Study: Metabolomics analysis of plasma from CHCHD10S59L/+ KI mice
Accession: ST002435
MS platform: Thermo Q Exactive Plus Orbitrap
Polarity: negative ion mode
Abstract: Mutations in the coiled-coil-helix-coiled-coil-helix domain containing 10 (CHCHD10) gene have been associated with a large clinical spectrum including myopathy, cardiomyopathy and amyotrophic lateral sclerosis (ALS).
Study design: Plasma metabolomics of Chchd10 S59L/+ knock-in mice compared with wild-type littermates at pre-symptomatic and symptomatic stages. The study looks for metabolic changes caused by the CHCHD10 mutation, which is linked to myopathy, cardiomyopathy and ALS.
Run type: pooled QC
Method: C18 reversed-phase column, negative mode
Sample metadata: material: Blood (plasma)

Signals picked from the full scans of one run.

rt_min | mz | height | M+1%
10.59 | 159.102 | 6.1e5 | 10
10.59 | 613.320 | 2.0e5 | -
10.59 | 235.020 | 1.6e5 | -
10.59 | 442.173 | 1.6e5 | -
10.59 | 682.320 | 5.8e5 | 20
10.59 | 245.013 | 5.5e5 | -
10.59 | 413.267 | 5.3e5 | 24
10.59 | 61.987 | 3.3e5 | -
10.59 | 411.251 | 3.1e5 | -
10.59 | 453.192 | 2.6e5 | -
10.59 | 110.975 | 2.4e5 | -
10.59 | 246.887 | 1.8e5 | -
10.59 | 371.901 | 1.6e5 | -
10.60 | 128.949 | 5.5e5 | -
10.60 | 589.390 | 4.3e5 | 40
10.60 | 305.138 | 3.6e5 | 26
10.60 | 503.215 | 3.2e5 | 33
10.60 | 132.867 | 2.5e5 | -
10.60 | 129.018 | 1.8e5 | -
10.60 | 750.308 | 1.6e5 | 50
10.60 | 117.918 | 8.6e5 | -
10.60 | 441.171 | 6.3e5 | -
10.60 | 273.135 | 3.2e5 | -
10.60 | 217.017 | 2.6e5 | -
10.60 | 259.119 | 2.1e5 | -
10.60 | 548.371 | 1.8e5 | -
10.61 | 100.932 | 4.8e5 | -
10.61 | 225.113 | 2.4e5 | -
10.61 | 383.209 | 2.1e5 | -
10.61 | 126.904 | 1.8e5 | -
10.61 | 132.922 | 7.7e5 | -
10.61 | 185.081 | 3.7e5 | -
10.61 | 136.891 | 2.1e5 | -
10.61 | 134.864 | 1.6e5 | -
10.61 | 415.282 | 2.4e5 | -
10.62 | 326.234 | 3.1e5 | -
10.62 | 467.313 | 1.6e5 | -
10.62 | 141.091 | 2.1e5 | -
10.62 | 308.224 | 1.8e5 | -
10.62 | 610.301 | 1.6e5 | -
